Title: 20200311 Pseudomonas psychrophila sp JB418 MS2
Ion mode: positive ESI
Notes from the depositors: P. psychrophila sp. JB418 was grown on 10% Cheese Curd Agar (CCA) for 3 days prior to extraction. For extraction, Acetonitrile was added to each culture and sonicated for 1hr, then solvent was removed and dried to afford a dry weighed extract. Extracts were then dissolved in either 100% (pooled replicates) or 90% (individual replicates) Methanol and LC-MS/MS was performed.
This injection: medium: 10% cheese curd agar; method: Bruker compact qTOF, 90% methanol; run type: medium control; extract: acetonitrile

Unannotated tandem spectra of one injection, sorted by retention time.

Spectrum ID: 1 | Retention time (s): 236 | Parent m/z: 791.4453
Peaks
Mz=154.0530 y=5
Mz=157.0642 y=9
Mz=166.0456 y=10
Mz=175.1294 y=7
Mz=181.0579 y=14
Mz=181.0865 y=6
Mz=182.0433 y=5
Mz=184.9574 y=5
Mz=199.0724 y=12
Mz=200.1475 y=6
Mz=216.0964 y=5
Mz=226.0827 y=6
Mz=228.1671 y=6
Mz=244.0929 y=9
Mz=253.1671 y=6
Mz=357.1750 y=17
Mz=425.2668 y=5
Mz=483.4179 y=6
Mz=548.3607 y=6
Mz=644.3750 y=18
Mz=662.3892 y=5
Mz=791.4365 y=100

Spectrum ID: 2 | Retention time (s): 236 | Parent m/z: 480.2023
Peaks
Mz=211.0242 y=30
Mz=215.1387 y=47
Mz=270.0168 y=30
Mz=322.1893 y=30
Mz=341.1325 y=24
Mz=350.1484 y=49
Mz=350.6586 y=27
Mz=358.6623 y=35
Mz=362.1967 y=37
Mz=412.0511 y=45
Mz=423.1775 y=22
Mz=428.1810 y=29
Mz=435.2853 y=25
Mz=435.7318 y=58
Mz=436.2460 y=42
Mz=450.7379 y=25
Mz=451.2310 y=25
Mz=463.1955 y=33
Mz=471.2192 y=27
Mz=471.6986 y=27
Mz=472.1943 y=27
Mz=480.2007 y=100

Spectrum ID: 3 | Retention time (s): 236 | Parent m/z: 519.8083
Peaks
Mz=155.0845 y=27
Mz=159.1089 y=9
Mz=169.1072 y=13
Mz=185.1635 y=100
Mz=186.1672 y=15
Mz=188.1046 y=8
Mz=213.1598 y=39
Mz=214.1626 y=10
Mz=226.0879 y=11
Mz=244.0914 y=10
Mz=270.1753 y=16
Mz=294.1053 y=8
Mz=322.1882 y=14
Mz=342.2025 y=9
Mz=379.6631 y=8
Mz=385.2195 y=21
Mz=409.7121 y=14
Mz=413.2592 y=9
Mz=413.7228 y=9
Mz=413.7461 y=13
Mz=470.2701 y=10
Mz=492.2501 y=9

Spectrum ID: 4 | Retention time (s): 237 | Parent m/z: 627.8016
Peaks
Mz=146.0585 y=33
Mz=159.0920 y=20
Mz=179.1172 y=12
Mz=188.0691 y=100
Mz=192.1038 y=31
Mz=205.0967 y=70
Mz=206.0997 y=15
Mz=211.1402 y=37
Mz=212.1484 y=13
Mz=213.1689 y=20
Mz=225.1172 y=14
Mz=246.1327 y=13
Mz=269.1577 y=15
Mz=283.1630 y=13
Mz=415.2463 y=46
Mz=415.2888 y=13
Mz=423.1752 y=12
Mz=469.2173 y=20
Mz=469.7111 y=13
Mz=503.2637 y=12
Mz=505.2772 y=13
Mz=585.7635 y=13

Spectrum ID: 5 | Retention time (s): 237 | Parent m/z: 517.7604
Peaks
Mz=169.1335 y=19
Mz=185.1628 y=100
Mz=186.1680 y=18
Mz=213.1602 y=51
Mz=216.0931 y=13
Mz=226.0835 y=16
Mz=270.1783 y=27
Mz=313.6941 y=13
Mz=322.1987 y=21
Mz=322.2310 y=13
Mz=323.2163 y=12
Mz=339.2065 y=17
Mz=356.1908 y=22
Mz=374.1742 y=16
Mz=374.6686 y=32
Mz=375.1704 y=15
Mz=385.2220 y=24
Mz=385.7334 y=28
Mz=413.7303 y=13
Mz=435.2589 y=15
Mz=470.7781 y=13
Mz=492.2513 y=13

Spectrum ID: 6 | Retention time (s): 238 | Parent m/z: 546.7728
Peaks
Mz=146.0619 y=46
Mz=154.0509 y=8
Mz=159.0921 y=60
Mz=160.0911 y=10
Mz=170.0698 y=7
Mz=183.1486 y=26
Mz=188.0693 y=100
Mz=189.0812 y=36
Mz=205.0979 y=85
Mz=206.0966 y=20
Mz=211.1474 y=19
Mz=235.1518 y=7
Mz=279.1469 y=10
Mz=318.1819 y=7
Mz=325.6641 y=10
Mz=374.1885 y=12
Mz=375.1921 y=8
Mz=379.1893 y=9
Mz=388.1852 y=16
Mz=415.2316 y=21
Mz=416.2377 y=8
Mz=416.2594 y=7

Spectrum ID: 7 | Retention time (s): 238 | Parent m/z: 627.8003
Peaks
Mz=146.0661 y=22
Mz=159.0933 y=30
Mz=167.1224 y=15
Mz=180.1149 y=13
Mz=183.1522 y=17
Mz=188.0696 y=94
Mz=189.0800 y=17
Mz=192.1095 y=26
Mz=205.0949 y=100
Mz=209.1409 y=16
Mz=211.1428 y=22
Mz=228.1269 y=14
Mz=233.1339 y=13
Mz=237.1190 y=13
Mz=249.1680 y=12
Mz=415.2196 y=36
Mz=415.2549 y=28
Mz=442.2155 y=12
Mz=451.2000 y=19
Mz=461.7247 y=13
Mz=469.2258 y=14
Mz=484.3128 y=12

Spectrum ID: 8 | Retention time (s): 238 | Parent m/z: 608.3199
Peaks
Mz=150.1053 y=6
Mz=164.1070 y=6
Mz=165.1010 y=8
Mz=194.1168 y=13
Mz=195.1277 y=5
Mz=213.1337 y=5
Mz=229.1545 y=20
Mz=229.1984 y=5
Mz=230.1437 y=15
Mz=266.0542 y=6
Mz=291.1619 y=6
Mz=326.2094 y=100
Mz=327.2195 y=16
Mz=375.9273 y=5
Mz=406.2323 y=5
Mz=413.2157 y=4
Mz=436.7211 y=5
Mz=453.2568 y=4
Mz=487.8797 y=5
Mz=531.2469 y=6
Mz=534.2615 y=5
Mz=546.6171 y=5

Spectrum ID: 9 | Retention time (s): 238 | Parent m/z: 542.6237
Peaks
Mz=146.0634 y=26
Mz=159.0867 y=21
Mz=183.1532 y=24
Mz=188.0708 y=100
Mz=189.0861 y=28
Mz=200.1439 y=21
Mz=205.0948 y=65
Mz=211.1460 y=16
Mz=215.1413 y=62
Mz=217.0844 y=17
Mz=226.1226 y=18
Mz=228.1408 y=25
Mz=230.1097 y=20
Mz=244.0889 y=16
Mz=252.0438 y=17
Mz=284.1229 y=32
Mz=388.1776 y=35
Mz=415.2388 y=52
Mz=436.2580 y=17
Mz=444.7471 y=17
Mz=493.2588 y=18
Mz=501.7659 y=22

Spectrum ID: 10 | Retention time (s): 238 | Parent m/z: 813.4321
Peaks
Mz=155.0810 y=54
Mz=185.1667 y=36
Mz=227.1165 y=27
Mz=229.1195 y=29
Mz=241.1302 y=100
Mz=242.1295 y=36
Mz=243.1276 y=20
Mz=246.1471 y=48
Mz=252.0999 y=21
Mz=269.1287 y=44
Mz=284.1234 y=64
Mz=397.2170 y=40
Mz=483.2538 y=37
Mz=496.2763 y=26
Mz=500.2878 y=22
Mz=511.2551 y=21
Mz=625.3480 y=21
Mz=629.3148 y=19
Mz=642.3390 y=42
Mz=642.3646 y=41
Mz=690.3475 y=21
Mz=690.8468 y=21

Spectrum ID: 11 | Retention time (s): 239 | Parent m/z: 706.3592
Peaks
Mz=166.0905 y=33
Mz=183.1487 y=41
Mz=198.1177 y=19
Mz=200.1039 y=21
Mz=201.1113 y=53
Mz=208.9967 y=19
Mz=211.1451 y=24
Mz=226.1174 y=32
Mz=229.1091 y=39
Mz=242.1490 y=26
Mz=324.1674 y=35
Mz=339.2054 y=63
Mz=340.2070 y=20
Mz=342.1880 y=100
Mz=347.1641 y=26
Mz=359.2103 y=37
Mz=365.1871 y=29
Mz=410.2374 y=41
Mz=411.2444 y=21
Mz=470.2524 y=46
Mz=471.2291 y=19
Mz=575.3232 y=26

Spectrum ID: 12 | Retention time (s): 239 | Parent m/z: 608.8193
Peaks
Mz=145.0578 y=7
Mz=164.1048 y=13
Mz=165.9874 y=8
Mz=183.1467 y=22
Mz=194.1182 y=12
Mz=194.1325 y=13
Mz=196.1431 y=8
Mz=211.0492 y=9
Mz=229.1568 y=32
Mz=230.1435 y=13
Mz=230.1893 y=8
Mz=261.1551 y=13
Mz=262.1572 y=8
Mz=279.1410 y=8
Mz=319.1404 y=13
Mz=326.2041 y=100
Mz=327.2097 y=25
Mz=332.2150 y=7
Mz=408.2207 y=8
Mz=480.7804 y=8
Mz=499.4438 y=8
Mz=553.2292 y=7

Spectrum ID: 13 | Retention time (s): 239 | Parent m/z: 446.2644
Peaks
Mz=166.0583 y=43
Mz=198.1293 y=18
Mz=226.1184 y=31
Mz=227.1305 y=20
Mz=229.1600 y=100
Mz=230.1642 y=18
Mz=243.1068 y=15
Mz=244.1227 y=25
Mz=269.7052 y=16
Mz=307.1377 y=17
Mz=310.0815 y=21
Mz=321.1990 y=16
Mz=326.2115 y=46
Mz=326.2417 y=25
Mz=339.1875 y=16
Mz=340.1594 y=32
Mz=359.0244 y=25
Mz=371.9107 y=16
Mz=373.2064 y=16
Mz=416.1931 y=16
Mz=425.2558 y=25
Mz=437.2282 y=19

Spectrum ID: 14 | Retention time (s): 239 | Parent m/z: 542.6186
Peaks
Mz=146.0597 y=25
Mz=155.0823 y=15
Mz=159.0915 y=19
Mz=167.1071 y=14
Mz=171.0747 y=14
Mz=181.0948 y=14
Mz=183.1495 y=19
Mz=188.0701 y=100
Mz=189.0863 y=22
Mz=200.1415 y=17
Mz=205.0939 y=87
Mz=215.1393 y=37
Mz=217.0896 y=15
Mz=228.1344 y=22
Mz=233.1244 y=12
Mz=318.1801 y=25
Mz=369.2194 y=12
Mz=388.1840 y=35
Mz=414.2198 y=11
Mz=415.2365 y=29
Mz=444.7271 y=17
Mz=525.2859 y=25

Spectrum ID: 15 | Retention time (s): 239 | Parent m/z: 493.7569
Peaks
Mz=166.0938 y=31
Mz=169.0991 y=22
Mz=199.1050 y=18
Mz=200.1365 y=49
Mz=228.1560 y=20
Mz=242.1477 y=28
Mz=270.1426 y=30
Mz=302.6825 y=26
Mz=314.6727 y=44
Mz=315.1776 y=27
Mz=322.1881 y=42
Mz=323.1861 y=19
Mz=323.6785 y=22
Mz=331.7022 y=33
Mz=344.2040 y=28
Mz=352.7175 y=31
Mz=370.7053 y=42
Mz=371.2012 y=29
Mz=385.7106 y=26
Mz=386.2141 y=19
Mz=435.2718 y=100
Mz=436.2733 y=40

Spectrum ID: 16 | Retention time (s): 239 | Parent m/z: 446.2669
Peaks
Mz=147.0670 y=17
Mz=166.0633 y=12
Mz=175.1300 y=13
Mz=183.1482 y=20
Mz=193.9848 y=12
Mz=198.0868 y=10
Mz=198.1292 y=12
Mz=211.1496 y=20
Mz=226.1230 y=24
Mz=229.1566 y=100
Mz=230.1605 y=12
Mz=270.1773 y=14
Mz=323.1407 y=11
Mz=326.2103 y=82
Mz=339.1995 y=11
Mz=340.1559 y=15
Mz=340.1879 y=11
Mz=341.0620 y=11
Mz=355.1573 y=16
Mz=379.7552 y=13
Mz=418.2030 y=10
Mz=425.3350 y=14

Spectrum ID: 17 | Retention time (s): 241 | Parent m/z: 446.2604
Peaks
Mz=153.1117 y=15
Mz=183.1565 y=10
Mz=192.1580 y=10
Mz=198.1194 y=21
Mz=200.1331 y=10
Mz=211.1515 y=13
Mz=215.1113 y=16
Mz=225.0356 y=14
Mz=226.1184 y=62
Mz=229.1537 y=100
Mz=243.1024 y=12
Mz=298.1912 y=9
Mz=310.9885 y=10
Mz=311.1656 y=11
Mz=314.0844 y=10
Mz=326.2085 y=11
Mz=339.1994 y=11
Mz=340.1665 y=49
Mz=341.1790 y=10
Mz=408.2293 y=14
Mz=425.2444 y=13
Mz=426.2729 y=11

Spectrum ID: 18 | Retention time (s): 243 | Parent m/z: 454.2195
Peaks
Mz=157.0619 y=22
Mz=166.0847 y=23
Mz=172.0610 y=26
Mz=175.1209 y=38
Mz=181.0595 y=22
Mz=182.0423 y=36
Mz=183.1124 y=25
Mz=199.0667 y=30
Mz=200.1367 y=75
Mz=216.0968 y=21
Mz=217.0811 y=100
Mz=226.0844 y=20
Mz=227.0613 y=27
Mz=228.1301 y=51
Mz=244.0945 y=20
Mz=245.0732 y=31
Mz=253.1674 y=38
Mz=271.2044 y=19
Mz=288.2010 y=48
Mz=305.1615 y=84
Mz=322.1827 y=49
Mz=435.2724 y=54

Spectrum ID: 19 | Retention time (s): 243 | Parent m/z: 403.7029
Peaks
Mz=148.0571 y=19
Mz=164.8689 y=15
Mz=182.1041 y=17
Mz=197.1090 y=19
Mz=199.9507 y=25
Mz=217.1334 y=61
Mz=219.1472 y=75
Mz=243.0852 y=15
Mz=245.1137 y=100
Mz=246.1253 y=16
Mz=247.1446 y=65
Mz=268.1794 y=16
Mz=272.1642 y=15
Mz=288.2068 y=25
Mz=296.1630 y=31
Mz=300.1851 y=18
Mz=316.1700 y=27
Mz=318.1914 y=20
Mz=320.8813 y=18
Mz=321.2377 y=17
Mz=349.2076 y=15
Mz=393.1943 y=18

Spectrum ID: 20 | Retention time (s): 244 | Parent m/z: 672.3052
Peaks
Mz=146.0630 y=45
Mz=159.0889 y=23
Mz=173.1273 y=25
Mz=183.1522 y=53
Mz=184.1496 y=23
Mz=185.1617 y=33
Mz=188.0727 y=100
Mz=189.0743 y=25
Mz=201.1226 y=28
Mz=205.0935 y=83
Mz=206.1028 y=29
Mz=213.1572 y=49
Mz=217.1280 y=31
Mz=240.1275 y=21
Mz=245.1229 y=21
Mz=300.1973 y=26
Mz=337.2170 y=21
Mz=415.2292 y=42
Mz=483.2462 y=31
Mz=484.2571 y=29
Mz=521.2562 y=24
Mz=564.7816 y=45

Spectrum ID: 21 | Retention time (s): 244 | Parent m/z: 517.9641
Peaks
Mz=146.0589 y=30
Mz=155.1210 y=20
Mz=170.0575 y=20
Mz=183.1521 y=39
Mz=188.0692 y=63
Mz=205.0949 y=56
Mz=211.1368 y=23
Mz=253.0157 y=22
Mz=270.0056 y=19
Mz=322.1182 y=17
Mz=348.0687 y=22
Mz=348.1451 y=16
Mz=352.1547 y=18
Mz=355.1682 y=28
Mz=372.2487 y=25
Mz=374.6692 y=100
Mz=375.1713 y=55
Mz=375.6684 y=36
Mz=379.1756 y=22
Mz=379.6643 y=31
Mz=380.1616 y=18
Mz=435.2777 y=21

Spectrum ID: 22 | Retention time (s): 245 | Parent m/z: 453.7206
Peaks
Mz=166.0883 y=9
Mz=181.0611 y=19
Mz=182.0461 y=18
Mz=199.0687 y=32
Mz=200.1369 y=14
Mz=216.0968 y=33
Mz=217.0816 y=100
Mz=218.0836 y=18
Mz=226.0827 y=11
Mz=228.1354 y=16
Mz=244.0952 y=16
Mz=245.0786 y=39
Mz=253.1639 y=15
Mz=270.1904 y=13
Mz=288.2064 y=16
Mz=305.1598 y=12
Mz=314.6749 y=17
Mz=322.1896 y=41
Mz=323.1895 y=9
Mz=359.1181 y=22
Mz=435.2728 y=49
Mz=436.2708 y=12

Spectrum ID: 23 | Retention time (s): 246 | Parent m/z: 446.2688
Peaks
Mz=154.1576 y=7
Mz=183.1506 y=8
Mz=198.1165 y=5
Mz=211.1470 y=5
Mz=226.0817 y=6
Mz=226.1170 y=23
Mz=228.1386 y=6
Mz=229.1528 y=100
Mz=230.1551 y=11
Mz=243.1105 y=6
Mz=243.1382 y=5
Mz=261.1474 y=5
Mz=270.1676 y=7
Mz=311.1638 y=6
Mz=321.2042 y=6
Mz=326.2054 y=72
Mz=327.2206 y=9
Mz=332.1864 y=8
Mz=339.1913 y=8
Mz=340.1655 y=28
Mz=341.1668 y=9
Mz=425.2691 y=11

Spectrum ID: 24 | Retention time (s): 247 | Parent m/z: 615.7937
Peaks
Mz=145.0496 y=19
Mz=150.0543 y=22
Mz=180.0656 y=27
Mz=244.0938 y=22
Mz=322.1873 y=36
Mz=435.2725 y=37
Mz=436.2146 y=15
Mz=453.2433 y=35
Mz=453.7412 y=19
Mz=465.7469 y=13
Mz=474.2503 y=30
Mz=474.7509 y=24
Mz=492.2467 y=44
Mz=492.7398 y=100
Mz=493.2406 y=66
Mz=493.7467 y=22
Mz=507.2550 y=28
Mz=507.7453 y=70
Mz=508.2509 y=37
Mz=516.7506 y=23
Mz=517.2519 y=19
Mz=548.3553 y=18

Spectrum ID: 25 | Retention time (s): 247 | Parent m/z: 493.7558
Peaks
Mz=145.0524 y=35
Mz=155.1153 y=22
Mz=156.1153 y=16
Mz=183.1088 y=25
Mz=193.0990 y=16
Mz=200.1381 y=34
Mz=201.1416 y=19
Mz=242.1498 y=38
Mz=242.1717 y=18
Mz=314.6769 y=38
Mz=322.1880 y=53
Mz=323.1902 y=40
Mz=323.6908 y=16
Mz=326.1706 y=18
Mz=352.7127 y=27
Mz=361.6976 y=22
Mz=370.7180 y=46
Mz=371.2057 y=44
Mz=385.7031 y=22
Mz=435.2719 y=100
Mz=435.3091 y=42
Mz=436.2740 y=26

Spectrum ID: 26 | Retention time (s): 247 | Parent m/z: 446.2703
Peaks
Mz=163.0847 y=6
Mz=181.0585 y=13
Mz=211.1527 y=10
Mz=226.1177 y=22
Mz=227.1188 y=8
Mz=229.1545 y=100
Mz=230.1551 y=16
Mz=243.1066 y=5
Mz=243.1345 y=6
Mz=261.1544 y=6
Mz=270.1742 y=7
Mz=312.1673 y=8
Mz=321.1853 y=6
Mz=326.2072 y=65
Mz=327.2079 y=13
Mz=339.2062 y=8
Mz=340.1564 y=25
Mz=340.2035 y=10
Mz=341.1705 y=8
Mz=408.2274 y=7
Mz=425.2480 y=21
Mz=436.2144 y=8

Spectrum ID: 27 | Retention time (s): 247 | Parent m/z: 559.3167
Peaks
Mz=163.0616 y=12
Mz=181.0615 y=13
Mz=185.1616 y=100
Mz=188.0633 y=12
Mz=213.1615 y=44
Mz=216.0993 y=15
Mz=226.0771 y=14
Mz=244.0958 y=12
Mz=253.1593 y=11
Mz=256.0699 y=12
Mz=263.1426 y=20
Mz=322.1863 y=15
Mz=355.8676 y=12
Mz=379.0847 y=12
Mz=431.2415 y=12
Mz=435.2588 y=37
Mz=444.2304 y=11
Mz=450.3879 y=12
Mz=454.2344 y=12
Mz=495.1944 y=13
Mz=548.3521 y=25
Mz=548.4401 y=12

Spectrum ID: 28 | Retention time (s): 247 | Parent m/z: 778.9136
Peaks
Mz=155.0768 y=54
Mz=155.0992 y=23
Mz=159.0933 y=22
Mz=164.0704 y=28
Mz=169.1333 y=75
Mz=171.1088 y=24
Mz=181.0938 y=61
Mz=197.1438 y=31
Mz=199.1001 y=21
Mz=227.0996 y=35
Mz=258.1071 y=31
Mz=258.1382 y=24
Mz=275.0981 y=52
Mz=292.1279 y=100
Mz=292.1708 y=22
Mz=293.1288 y=45
Mz=421.1647 y=58
Mz=421.2296 y=23
Mz=422.1669 y=22
Mz=568.3342 y=31
Mz=568.8400 y=32
Mz=632.8463 y=26

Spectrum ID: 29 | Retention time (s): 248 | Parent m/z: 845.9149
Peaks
Mz=146.0574 y=27
Mz=152.1379 y=12
Mz=167.1173 y=13
Mz=183.1488 y=69
Mz=188.0750 y=27
Mz=189.0836 y=11
Mz=196.0738 y=13
Mz=205.0939 y=25
Mz=211.1427 y=62
Mz=212.1476 y=17
Mz=217.0769 y=17
Mz=240.1444 y=14
Mz=242.1501 y=12
Mz=244.0882 y=13
Mz=274.1117 y=14
Mz=318.1960 y=12
Mz=355.1978 y=19
Mz=367.9918 y=12
Mz=415.2380 y=100
Mz=416.2470 y=14
Mz=743.3801 y=20
Mz=845.9105 y=42

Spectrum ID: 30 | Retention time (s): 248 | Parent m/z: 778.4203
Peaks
Mz=155.0814 y=25
Mz=156.0769 y=25
Mz=164.0723 y=23
Mz=169.1070 y=19
Mz=169.1351 y=37
Mz=181.0941 y=41
Mz=191.1119 y=14
Mz=197.1267 y=42
Mz=202.0907 y=13
Mz=258.1054 y=15
Mz=275.1006 y=30
Mz=292.1321 y=100
Mz=293.1332 y=21
Mz=326.1670 y=17
Mz=415.2275 y=12
Mz=421.1704 y=55
Mz=422.1982 y=12
Mz=438.2168 y=14
Mz=568.3298 y=21
Mz=632.8759 y=13
Mz=633.3559 y=22
Mz=636.0930 y=12
